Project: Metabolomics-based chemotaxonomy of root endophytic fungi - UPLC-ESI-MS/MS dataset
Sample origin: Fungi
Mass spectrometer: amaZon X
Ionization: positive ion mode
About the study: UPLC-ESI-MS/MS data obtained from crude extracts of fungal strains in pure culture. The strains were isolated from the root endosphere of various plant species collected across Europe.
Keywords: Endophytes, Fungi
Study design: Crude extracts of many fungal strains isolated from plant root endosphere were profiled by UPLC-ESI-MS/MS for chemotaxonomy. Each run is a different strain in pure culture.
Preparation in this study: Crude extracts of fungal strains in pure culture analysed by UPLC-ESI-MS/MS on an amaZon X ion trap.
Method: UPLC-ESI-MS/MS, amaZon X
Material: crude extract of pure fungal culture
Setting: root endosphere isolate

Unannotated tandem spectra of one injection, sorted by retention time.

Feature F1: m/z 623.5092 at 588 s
369.0772;20%|423.1901;100%|441.2202;26%|477.0925;30%|477.3575;31%|495.2573;46%|551.0992;49%|569.0474;23%|576.1799;46%|578.1754;28%|604.2841;25%|605.1390;20%|607.3731;24%|614.1940;30%

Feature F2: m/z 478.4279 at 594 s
185.1680;8%|253.0679;8%|321.0499;13%|322.1234;10%|323.2980;8%|337.2739;64%|338.2734;18%|349.1684;8%|418.2126;8%|441.2660;9%|459.2437;31%|460.2046;100%|461.2083;27%|462.2207;16%

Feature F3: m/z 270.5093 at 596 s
149.0217;34%|163.1466;19%|183.1469;22%|205.1163;25%|207.1495;18%|212.2721;22%|226.1441;28%|227.1157;25%|241.2094;23%|249.0843;19%|250.2406;17%|251.1377;100%|251.9917;37%|253.0531;33%

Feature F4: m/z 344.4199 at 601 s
102.1323;54%|120.1034;100%|121.1254;3%|282.2777;5%|298.2606;4%|300.2928;86%|301.3470;15%

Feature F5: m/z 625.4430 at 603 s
349.0695;99%|350.1711;36%|393.1711;33%|419.1495;100%|420.1288;25%|469.1489;49%|470.0491;21%|579.0010;21%|596.2435;19%|606.3962;54%|607.3678;85%|608.0096;21%|608.3427;24%|609.2994;22%

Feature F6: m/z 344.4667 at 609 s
102.0973;44%|120.1452;100%|163.0420;19%|186.2100;45%|221.1111;13%|240.2965;20%|293.9908;17%|300.2988;90%|301.2751;28%|320.6855;16%|325.1927;13%|326.3644;15%|327.2384;14%|342.3831;11%

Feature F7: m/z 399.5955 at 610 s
199.0378;50%|200.0368;3%|299.1193;100%|300.0884;10%

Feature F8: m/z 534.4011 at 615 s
198.0393;11%|516.3058;100%|517.2855;22%

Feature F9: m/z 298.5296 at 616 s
158.1946;34%|166.9282;23%|169.0843;26%|171.1780;17%|180.1781;16%|219.0780;25%|222.1464;15%|242.0843;16%|245.1470;20%|266.2717;19%|269.0668;38%|278.1017;100%|279.1692;52%|281.0482;23%

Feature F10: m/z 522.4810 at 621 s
184.0287;100%|185.0064;7%|186.0175;3%|504.3148;95%|505.3008;23%|506.3467;3%

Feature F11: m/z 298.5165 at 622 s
179.1460;14%|199.1783;4%|234.9593;4%|238.1781;4%|239.1242;5%|252.9924;11%|260.1745;4%|263.2071;7%|271.1156;3%|277.1910;4%|278.2255;100%|279.2938;13%|281.2191;6%|282.1155;4%

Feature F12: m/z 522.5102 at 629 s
184.0606;25%|504.3317;100%|505.3157;26%|506.2729;4%

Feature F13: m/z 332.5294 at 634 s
189.0563;4%|223.1004;3%|240.2670;100%|241.2832;14%|295.1842;20%|296.2581;12%|313.1677;47%|314.2106;10%|315.2534;3%

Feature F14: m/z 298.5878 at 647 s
163.2060;14%|173.1155;20%|261.1160;65%|279.3017;100%|282.2092;14%

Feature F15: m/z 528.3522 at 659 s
154.0389;3%|171.1155;8%|255.0628;12%|272.1300;30%|273.1115;7%|483.3975;9%|500.3546;4%|509.3813;3%|510.3577;100%|511.3606;32%|512.3762;7%

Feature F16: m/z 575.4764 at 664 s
455.3278;100%|456.2881;22%|457.2842;4%|471.2914;3%|495.3070;20%|496.2903;6%

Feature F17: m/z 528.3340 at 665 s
255.1353;7%|272.1500;7%|289.2064;5%|311.2669;7%|327.1060;5%|329.3219;5%|415.1562;8%|475.3479;5%|492.7733;5%|493.3275;34%|509.3311;79%|510.3413;100%|511.3452;29%|512.3198;10%

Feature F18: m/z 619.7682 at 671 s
499.3314;100%|500.3271;26%|539.3107;13%|540.3649;4%

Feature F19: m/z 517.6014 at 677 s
175.1475;21%|305.1467;58%|349.0244;35%|387.3035;29%|407.3654;14%|427.3333;12%|429.3030;56%|443.2092;41%|472.4575;12%|473.3193;100%|488.8018;63%|499.2435;29%|508.1950;71%|508.6798;50%

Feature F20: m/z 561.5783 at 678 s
188.1466;48%|262.9278;27%|337.0845;26%|393.1464;35%|403.0804;92%|460.2237;42%|498.1786;39%|515.2407;68%|517.4016;29%|518.3658;28%|541.9586;38%|543.3608;100%|544.1476;46%|544.4150;41%

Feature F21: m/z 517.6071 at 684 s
344.2880;19%|355.2429;23%|407.2601;17%|417.2304;28%|425.3257;24%|474.4131;14%|475.2959;18%|481.1737;20%|497.1538;15%|498.3188;20%|499.3369;100%|500.3473;99%|501.3424;34%|508.2475;40%

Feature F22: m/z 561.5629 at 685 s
306.1121;18%|393.1933;17%|461.2022;36%|461.6913;35%|477.0736;18%|478.0479;18%|502.2693;25%|517.2281;18%|542.2982;64%|543.2648;100%|544.3464;22%|545.0187;17%|545.2728;27%|550.7097;18%

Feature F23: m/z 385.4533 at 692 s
133.0992;29%|134.0915;35%|166.9905;14%|183.0216;14%|225.1350;28%|240.0219;31%|243.1131;14%|310.3397;27%|328.3011;33%|365.3234;40%|366.3553;100%|367.1173;29%|367.3039;31%|376.2229;44%

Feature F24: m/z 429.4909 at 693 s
268.0422;4%|309.2511;7%|310.2017;4%|311.2983;100%|312.2437;11%|317.0967;4%|329.0985;4%|393.3677;3%|409.3135;5%|410.2927;12%|411.2384;13%|411.3839;4%|412.3829;6%|420.2682;4%

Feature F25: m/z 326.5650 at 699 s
109.1154;9%|133.0563;4%|169.1371;5%|185.0697;10%|186.2234;100%|201.0842;4%|239.0225;7%|243.7716;3%|245.1468;8%|292.9304;4%|298.3435;10%|307.0529;6%|307.2784;3%|309.1781;6%

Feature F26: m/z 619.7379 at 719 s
332.1262;24%|347.0219;26%|375.1577;35%|383.1453;23%|441.2406;22%|461.3416;23%|499.3225;84%|500.3700;48%|539.3967;22%|575.1706;45%|578.6747;22%|600.3242;60%|601.3257;100%|609.2470;27%

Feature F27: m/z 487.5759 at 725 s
305.0370;22%|333.1489;22%|344.3523;27%|399.2039;17%|425.2279;33%|428.9617;21%|443.2084;23%|444.9828;24%|464.3043;19%|468.2660;77%|469.2741;100%|470.3723;73%|471.2637;19%|471.5450;22%

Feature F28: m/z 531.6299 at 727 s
172.0498;19%|256.1399;11%|312.2250;8%|314.2940;7%|386.1974;7%|431.1850;7%|487.2590;9%|511.4504;15%|511.9172;30%|512.3046;100%|512.8173;7%|513.3038;37%|514.3420;15%|522.7368;7%

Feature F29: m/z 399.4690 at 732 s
208.0141;100%|270.2555;15%|271.0793;12%|294.1483;13%|299.1531;18%|308.1520;13%|311.2083;16%|313.2184;49%|314.2011;28%|327.4082;12%|368.0365;34%|379.2450;56%|380.3931;46%|381.2336;70%

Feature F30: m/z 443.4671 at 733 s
186.2047;100%|187.1921;16%|282.2142;12%|300.2651;40%|301.2541;7%|396.2588;3%|405.2786;4%|406.4316;5%|407.2923;6%|408.3331;3%|423.2712;13%|424.4008;20%|425.2922;13%|426.3153;6%
